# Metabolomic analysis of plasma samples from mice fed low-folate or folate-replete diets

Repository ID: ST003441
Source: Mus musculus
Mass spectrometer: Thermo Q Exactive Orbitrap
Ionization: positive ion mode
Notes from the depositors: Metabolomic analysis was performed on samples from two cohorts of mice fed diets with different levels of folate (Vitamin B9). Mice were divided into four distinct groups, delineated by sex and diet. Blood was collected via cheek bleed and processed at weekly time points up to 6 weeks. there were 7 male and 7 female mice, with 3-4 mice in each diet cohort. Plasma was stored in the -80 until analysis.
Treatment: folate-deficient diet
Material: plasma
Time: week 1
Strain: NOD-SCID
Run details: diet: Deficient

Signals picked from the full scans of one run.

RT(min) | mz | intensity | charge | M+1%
2.91 | 87.175 | 2.3e5 | - | -
2.91 | 202.199 | 1.9e5 | - | -
2.91 | 84.056 | 1.2e5 | - | -
2.91 | 758.496 | 1.1e5 | - | -
2.91 | 213.066 | 9.6e4 | - | -
2.91 | 216.123 | 9.3e4 | - | -
2.93 | 208.155 | 2.9e5 | - | -
2.93 | 83.049 | 1.5e5 | - | -
2.93 | 353.207 | 1.4e5 | - | -
2.93 | 89.842 | 1.4e5 | - | -
2.93 | 87.286 | 1.3e5 | - | -
2.93 | 842.736 | 1.3e5 | - | -
2.93 | 257.099 | 1.3e5 | - | -
2.95 | 206.175 | 5.7e5 | - | -
2.95 | 173.081 | 3.7e5 | - | -
2.95 | 146.060 | 2.0e5 | - | -
2.95 | 155.082 | 1.7e5 | - | -
2.95 | 123.066 | 1.6e5 | - | -
2.95 | 212.015 | 1.5e5 | - | -
2.95 | 144.102 | 1.3e5 | - | -
2.95 | 620.166 | 1.3e5 | - | -
2.95 | 258.170 | 1.3e5 | - | -
2.95 | 180.066 | 1.2e5 | - | -
2.95 | 168.113 | 9.1e4 | - | -
2.95 | 92.008 | 8.2e4 | - | -
2.97 | 402.212 | 8.8e5 | 1 | 22
2.97 | 87.511 | 3.1e5 | - | -
2.97 | 251.048 | 1.7e5 | - | -
2.97 | 105.033 | 1.3e5 | - | -
2.97 | 91.971 | 1.2e5 | - | -
2.97 | 166.086 | 1.1e5 | - | -
2.97 | 185.117 | 1.1e5 | - | -
2.97 | 797.587 | 1.1e5 | - | -
2.97 | 225.069 | 1.0e5 | - | -
2.97 | 420.331 | 9.6e4 | - | -
2.97 | 133.101 | 9.1e4 | - | -
2.97 | 92.045 | 9.0e4 | - | -
2.99 | 175.087 | 6.0e5 | - | -
2.99 | 123.061 | 5.6e5 | - | -
2.99 | 157.170 | 3.4e5 | - | -
2.99 | 836.077 | 3.2e5 | - | -
2.99 | 79.021 | 1.2e5 | - | -
2.99 | 158.060 | 1.1e5 | - | -
2.99 | 796.524 | 1.0e5 | - | -
2.99 | 200.129 | 9.9e4 | - | -
2.99 | 215.103 | 9.0e4 | - | -
3.01 | 124.052 | 8.3e5 | - | -
3.01 | 251.102 | 7.8e5 | 1 | 15
3.01 | 127.050 | 7.0e5 | - | -
3.01 | 144.066 | 5.6e5 | - | -
3.01 | 171.138 | 2.0e5 | - | -
3.01 | 398.193 | 1.8e5 | - | -
3.01 | 181.061 | 1.7e5 | - | -
3.01 | 155.070 | 1.6e5 | - | -
3.01 | 92.008 | 1.5e5 | - | -
3.01 | 173.117 | 1.2e5 | - | -
3.01 | 119.060 | 1.0e5 | - | -
3.01 | 92.045 | 9.8e4 | - | -
3.01 | 829.554 | 9.6e4 | - | -
3.01 | 146.063 | 9.3e4 | - | -
3.01 | 237.123 | 9.0e4 | - | -
3.03 | 235.118 | 5.1e5 | - | -
3.03 | 80.049 | 3.2e5 | - | -
3.03 | 79.041 | 1.9e5 | - | -
3.03 | 164.082 | 1.8e5 | - | -
3.03 | 621.314 | 1.8e5 | - | -
3.03 | 87.063 | 1.7e5 | - | -
3.03 | 445.165 | 1.3e5 | - | -
3.03 | 174.058 | 1.2e5 | - | -
3.03 | 304.300 | 8.2e4 | - | -
3.05 | 177.066 | 6.2e5 | - | -
3.05 | 150.058 | 4.0e5 | - | -
3.05 | 192.069 | 3.4e5 | - | -
3.05 | 264.123 | 1.8e5 | - | -
3.05 | 812.673 | 1.4e5 | - | -
3.05 | 583.255 | 1.2e5 | - | -
3.05 | 212.128 | 1.1e5 | - | -
3.05 | 283.165 | 1.0e5 | - | -
3.05 | 220.206 | 9.3e4 | - | -
3.07 | 123.019 | 3.5e5 | - | -
3.07 | 175.048 | 2.0e5 | - | -
3.07 | 170.081 | 1.4e5 | - | -
3.07 | 766.572 | 1.2e5 | - | -
3.07 | 123.040 | 9.8e4 | - | -
3.07 | 226.107 | 9.5e4 | - | -
3.09 | 834.759 | 3.0e5 | - | -
3.09 | 225.110 | 2.3e5 | - | -
3.09 | 200.083 | 1.6e5 | - | -
3.09 | 287.269 | 1.6e5 | - | -
3.09 | 621.564 | 1.5e5 | - | -
3.09 | 84.620 | 1.5e5 | - | -
3.09 | 208.191 | 1.2e5 | - | -
3.09 | 277.118 | 9.9e4 | - | -
3.09 | 858.586 | 7.3e4 | - | -
3.11 | 190.050 | 1.0e6 | 1 | 12
3.11 | 150.058 | 6.2e5 | - | -
3.11 | 280.154 | 3.7e5 | 1 | 26
3.11 | 212.106 | 3.5e5 | - | -
3.11 | 167.107 | 2.4e5 | - | -
3.11 | 212.175 | 1.5e5 | - | -
